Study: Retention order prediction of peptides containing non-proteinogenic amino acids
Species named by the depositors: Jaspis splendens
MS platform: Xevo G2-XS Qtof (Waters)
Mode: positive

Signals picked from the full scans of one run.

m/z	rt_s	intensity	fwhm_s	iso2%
99.513	543	6.4e2	2	-
90.506	545	9.4e2	1	-
111.019	547	8.6e2	5	-
90.506	549	7.0e2	0	-
483.326	549	7.7e2	4	-
111.019	551	8.7e2	2	-
482.324	554	3.4e3	9	-
99.516	554	6.5e2	1	-
111.020	554	9.0e2	1	-
111.022	556	8.1e2	1	-
90.507	557	9.4e2	1	-
99.519	557	6.6e2	1	-
90.506	560	7.0e2	1	-
90.506	565	7.4e2	3	-
90.508	565	1.0e3	2	-
111.024	567	6.6e2	1	-
99.515	568	7.0e2	1	-
90.507	570	9.0e2	1	-
99.513	573	9.6e2	2	-
90.507	573	8.0e2	5	-
111.027	574	6.2e2	1	-
99.512	581	8.7e2	2	-
111.019	581	1.0e3	3	-
111.023	582	1.1e3	1	-
90.511	582	6.6e2	1	-
111.022	585	1.1e3	2	-
90.509	586	8.5e2	1	-
111.017	587	7.3e2	1	-
99.512	590	7.4e2	2	-
90.504	591	6.9e2	1	-
99.513	593	1.5e3	3	-
112.018	593	6.8e2	2	-
90.512	594	7.8e2	2	-
99.512	596	1.0e3	3	-
277.183	596	2.0e3	2	-
90.507	597	1.1e3	3	-
112.017	598	6.8e2	1	-
90.510	598	6.2e2	2	-
262.139	598	7.2e2	1	-
277.180	599	3.1e3	8	-
99.512	601	9.2e2	1	-
262.144	602	1.2e3	7	-
161.096	602	6.2e2	6	-
99.512	604	1.0e3	2	-
111.028	605	6.8e2	1	-
182.962	611	7.0e2	1	-
99.518	611	8.0e2	1	-
90.509	611	8.5e2	1	-
111.026	612	6.7e2	1	-
261.169	615	1.3e3	5	-
182.961	615	6.7e2	1	-
111.028	615	8.6e2	0	-
149.023	615	6.5e2	6	-
100.510	615	6.2e2	0	-
510.357	619	8.6e2	2	-
99.514	620	1.0e3	1	-
182.959	621	6.7e2	3	-
112.016	625	1.5e3	2	-
112.020	625	9.7e2	2	-
111.026	625	9.4e2	4	-
182.962	626	6.6e2	6	-
99.514	627	1.4e3	1	-
182.963	628	6.4e2	2	-
91.506	629	7.9e2	2	-
90.507	630	1.8e3	9	-
182.959	631	7.2e2	3	-
100.511	631	7.3e2	1	-
90.512	632	6.8e2	1	-
99.512	633	1.6e3	3	-
91.506	634	8.4e2	1	-
90.504	634	1.1e3	1	-
99.514	635	1.1e3	1	-
112.020	635	1.4e3	1	-
99.519	636	6.3e2	1	-
90.511	636	1.0e3	1	-
182.963	637	8.3e2	2	-
184.984	637	6.3e2	5	-
111.020	638	4.0e3	9	-
182.960	638	8.9e2	1	-
111.029	638	1.3e3	1	-
99.512	638	1.6e3	7	-
139.986	638	6.2e2	2	-
112.018	639	1.7e3	9	-
100.510	639	7.1e2	3	-
184.984	639	7.0e2	5	-
223.988	639	7.0e2	4	-
182.959	639	7.4e2	2	-
112.025	640	7.5e2	2	-
90.507	640	2.1e3	5	-
100.512	641	6.9e2	3	-
182.963	642	9.0e2	4	-
90.509	644	6.6e2	2	-
267.268	647	7.6e2	3	-
403.226	647	6.6e2	2	-
111.019	651	7.5e2	1	-
283.262	651	1.3e3	5	-
111.022	652	8.1e2	1	-
111.019	653	8.6e2	3	-
267.268	654	1.7e3	9	-
283.262	654	1.6e3	3	-
638.605	654	1.3e3	2	-
255.232	654	8.0e2	4	-
666.636	656	6.4e2	1	-
283.263	656	1.6e3	3	-
255.229	657	8.1e2	2	-
255.237	658	7.7e2	1	-
102.091	658	7.9e2	3	-
311.258	659	7.1e2	2	-
300.288	660	1.3e3	3	-
744.568	660	6.6e2	1	-
147.933	660	6.3e2	3	-
85.076	661	3.1e3	10	-
147.930	661	6.4e2	3	-
267.272	661	6.2e2	3	-
311.258	661	6.5e2	1	-
744.561	662	1.1e3	4	-
102.093	662	7.7e2	2	-
283.263	663	7.5e2	0	-
311.256	663	8.0e2	3	-
101.071	667	3.2e3	12	-
256.263	668	2.7e3	2	-
257.264	668	6.2e2	1	-
102.091	669	8.6e2	5	-
226.180	674	7.6e2	1	-
271.274	675	1.6e3	2	-
228.195	677	8.1e2	1	-
102.090	677	8.0e2	3	-
88.078	681	7.1e2	1	-
85.079	682	1.7e3	1	-
102.098	684	6.7e2	1	-
88.076	685	7.7e2	2	-
60.045	687	6.8e2	3	-
101.072	688	1.8e3	1	-
101.078	688	8.8e2	1	-
102.092	688	8.4e2	1	-
284.295	692	1.9e3	2	-
391.284	695	3.2e3	4	-
149.023	695	1.5e3	3	-
392.286	696	9.0e2	3	-
863.223	701	6.2e2	1	-
101.077	702	6.8e2	1	-
862.707	703	7.7e2	1	-
862.717	704	6.3e2	1	-
60.047	706	7.2e2	3	-
102.093	707	7.3e2	1	-
88.075	709	7.9e2	4	-
862.710	709	7.4e2	1	-
391.251	710	1.8e3	4	-
392.258	710	6.3e2	2	-
101.072	711	1.8e3	2	-
102.091	711	9.7e2	2	-
60.045	712	6.5e2	2	-
102.088	712	6.2e2	1	-
862.710	718	6.9e2	4	-
338.341	718	4.8e3	3	-
339.344	719	1.5e3	3	-
102.090	722	6.6e2	2	-
88.074	725	7.9e2	2	-
102.092	725	8.3e2	5	-
85.076	725	2.0e3	5	-
763.525	725	8.3e2	1	-
88.076	726	7.1e2	1	-
763.518	728	1.8e3	13	-
748.528	728	7.9e2	3	-
88.079	728	6.2e2	0	-
863.229	729	6.9e2	1	-
766.544	729	2.0e3	18	-
747.524	729	1.8e3	8	-
750.523	729	1.2e3	5	-
664.456	730	1.6e3	5	-
708.512	730	1.3e3	9	-
751.530	730	8.4e2	2	-
764.537	731	1.3e4	19	-
863.212	731	7.2e2	2	-
664.469	731	1.2e3	1	-
751.527	732	6.9e2	2	-
862.717	732	6.3e2	3	-
85.076	732	1.8e3	9	-
748.523	732	9.7e2	5	-
60.044	733	7.8e2	2	-
751.522	734	8.2e2	1	-
102.090	734	7.0e2	3	-
751.531	735	8.0e2	2	-
88.076	736	8.9e2	6	-
748.522	736	9.6e2	1	-
748.524	737	9.1e2	2	-
60.044	738	7.1e2	1	-
663.455	738	3.3e3	18	-
750.523	738	1.4e3	8	-
765.541	739	6.7e3	19	-
709.513	739	6.9e2	3	-
751.532	739	7.5e2	3	-
862.703	739	6.6e2	3	-
747.523	739	1.8e3	6	-
664.457	739	1.7e3	12	-
708.511	740	1.5e3	7	-
427.378	740	1.1e3	2	-
763.518	741	1.6e3	6	-
750.524	741	1.5e3	4	-
747.525	741	1.4e3	2	-
85.082	742	6.3e2	1	-
427.377	742	1.2e3	6	-
664.452	742	1.0e3	1	-
748.531	742	6.9e2	1	-
708.507	743	9.7e2	1	-
747.518	743	1.1e3	2	-
708.514	743	8.7e2	2	-
763.510	744	1.1e3	1	-
663.456	745	1.2e3	3	-
708.507	745	7.2e2	1	-
766.545	746	1.1e3	1	-
862.708	746	7.1e2	6	-
85.081	752	8.4e2	1	-
862.710	752	6.7e2	2	-
765.535	753	7.2e2	1	-
85.084	753	6.8e2	2	-
863.214	753	8.0e2	2	-
88.075	754	8.8e2	1	-
764.531	754	8.4e2	1	-
101.071	754	1.6e3	6	-
112.086	756	7.0e2	2	-
862.712	756	6.5e2	1	-
102.091	757	1.0e3	1	-
764.539	757	7.1e2	3	-
102.091	757	1.7e3	7	-
60.046	760	9.1e2	1	-
101.069	760	8.7e2	1	-
60.044	761	1.0e3	2	-
101.070	761	9.9e2	5	-
101.071	765	1.4e3	4	-
88.075	765	1.8e3	4	-
243.885	766	4.1e3	1	40
284.911	766	1.6e3	1	-
286.908	766	7.7e2	1	-
482.830	766	7.5e2	1	-
101.965	766	6.4e3	1	17
223.988	766	5.0e3	3	-
144.986	766	1.1e3	1	-
261.871	766	9.2e2	2	-
69.991	766	6.3e2	1	-
184.986	766	3.5e4	1	-
90.507	766	3.4e4	1	-
143.959	766	3.4e4	1	41
111.021	766	3.0e4	2	-
140.995	766	1.9e4	1	-
91.505	766	1.6e4	1	-
99.969	766	1.6e4	1	-
139.988	766	1.6e4	1	-
186.981	766	1.4e4	1	16
99.513	766	1.0e4	2	-
112.018	766	1.0e4	2	-
142.990	766	8.4e3	1	-
141.983	766	7.6e3	0	-
138.977	766	4.5e3	1	-
302.898	766	4.4e3	2	-
100.510	766	4.1e3	2	-
115.964	766	3.9e3	2	-
91.008	766	3.5e3	1	-
98.961	766	3.5e3	1	-
85.076	766	3.3e3	1	-
111.521	766	2.6e3	2	-
92.502	766	2.3e3	0	-
92.004	766	1.6e3	0	-
69.993	766	1.6e3	1	-
113.016	766	1.6e3	1	-
100.958	766	1.5e3	1	-
274.901	766	1.3e3	1	-
125.971	766	1.3e3	1	-
256.892	766	1.0e3	1	-
78.998	766	9.2e2	1	-
114.018	766	7.1e2	1	-
354.934	766	7.0e2	1	-
70.993	766	6.9e2	0	-
91.014	766	6.5e2	1	-
93.503	766	6.5e2	1	-
291.888	766	2.3e3	1	-
250.863	766	1.8e3	1	-
313.906	766	1.6e3	3	-
112.519	766	1.4e3	2	-
304.894	766	1.7e3	2	-
252.858	766	1.5e3	1	-
293.888	766	1.4e3	1	-
178.990	766	9.4e2	4	-
153.959	766	8.3e2	1	-
267.896	766	6.7e2	1	-
303.896	766	8.0e2	2	-
89.007	767	8.0e2	1	-
92.504	767	1.0e3	1	-
117.960	767	1.3e3	2	-
273.895	767	7.4e2	1	-
147.949	767	6.7e2	1	-
91.008	767	1.9e3	2	-
138.973	767	2.6e3	3	-
137.964	767	1.8e3	3	-
224.990	767	9.0e2	4	-
182.962	767	8.4e3	5	-
138.979	767	2.6e3	1	-
154.967	767	2.8e3	3	-
256.915	767	8.6e2	1	-
153.960	767	7.8e2	1	-
195.992	768	8.6e2	2	-
158.961	768	7.4e2	1	-
101.963	768	8.1e2	1	-
91.005	768	6.9e2	1	-
141.982	768	8.5e2	1	-
98.517	769	6.2e2	1	-
90.514	769	8.2e2	1	-
183.966	770	9.6e2	1	-
138.971	770	1.3e3	1	-
112.023	770	7.4e2	1	-
302.898	770	8.1e2	2	-
178.990	770	6.8e2	1	-
126.970	771	7.5e2	1	-
111.029	771	6.8e2	2	-
144.981	771	7.9e2	2	-
108.964	771	1.1e3	1	-
184.982	771	9.0e2	1	-
140.951	771	1.2e3	5	-
110.019	771	8.7e2	2	-
90.510	772	1.4e3	1	-
149.988	772	9.1e2	3	-
241.883	772	8.7e2	4	-
126.971	772	6.8e2	7	-
184.988	772	6.3e2	1	-
143.960	772	1.0e3	2	-
108.961	772	1.2e3	6	-
126.973	773	8.5e2	2	-
137.961	773	6.7e2	1	-
137.964	773	7.1e2	4	-
241.885	774	9.3e2	1	-
182.980	774	6.4e2	1	-
158.953	774	7.0e2	1	-
138.968	774	6.5e2	1	-
110.018	775	7.8e2	1	-
241.884	775	1.1e3	7	-
110.023	775	8.5e2	1	-
108.959	776	6.4e2	2	-
99.515	777	7.6e2	1	-
113.971	777	7.0e2	1	-
241.882	777	1.0e3	1	-
113.964	777	3.2e3	12	-
130.965	777	8.1e2	2	-
154.963	779	8.6e2	3	-
89.507	780	4.0e3	3	-
98.512	780	2.6e3	2	-
110.019	780	1.3e3	2	-
182.985	780	9.5e2	3	-
130.966	781	1.3e3	3	-
97.970	781	1.3e3	1	-
154.970	781	7.1e2	1	-
159.967	781	1.0e3	5	-
89.506	782	1.8e3	4	-
241.882	782	8.0e2	3	-
89.511	783	1.3e3	1	-
98.516	784	8.4e2	1	-
156.965	784	7.3e2	2	-
258.883	785	6.9e2	1	-
158.961	785	6.2e3	18	-
98.511	785	9.2e2	2	-
182.960	786	7.4e2	2	-
258.887	786	6.2e2	3	-
114.971	786	6.2e2	2	-
96.961	786	2.4e3	16	-
128.951	786	1.6e3	4	-
159.971	786	6.8e2	1	-
186.956	787	3.2e3	19	-
159.967	787	9.5e2	5	-
98.513	788	6.9e2	1	-
258.883	788	7.0e2	4	-
159.970	788	7.9e2	1	-
241.882	788	6.5e2	2	-
163.941	788	6.4e2	1	-
130.967	788	2.0e3	1	-
89.506	789	1.1e3	2	-
241.885	791	6.6e2	3	-
145.930	792	2.1e3	9	-
159.968	792	7.7e2	2	-
128.950	793	1.4e3	8	-
159.971	794	6.5e2	1	-
130.965	794	1.1e3	2	-
135.945	795	1.1e3	5	-
163.940	795	9.0e2	4	-
258.889	796	6.4e2	2	-
130.966	796	1.0e3	2	-
159.969	798	9.3e2	2	-
128.951	798	9.2e2	2	-
145.938	798	7.1e2	1	-
130.964	799	8.7e2	1	-
96.967	800	8.7e2	0	-
130.966	800	8.3e2	3	-
113.970	801	6.8e2	1	-
117.934	801	1.6e3	17	-
128.950	802	9.0e2	3	-
163.939	802	8.4e2	3	-
145.929	803	2.4e3	13	-
142.963	804	6.5e2	1	-
145.937	804	9.9e2	1	-
163.940	804	7.7e2	1	-
142.959	805	6.5e2	1	-
135.945	805	1.2e3	13	-
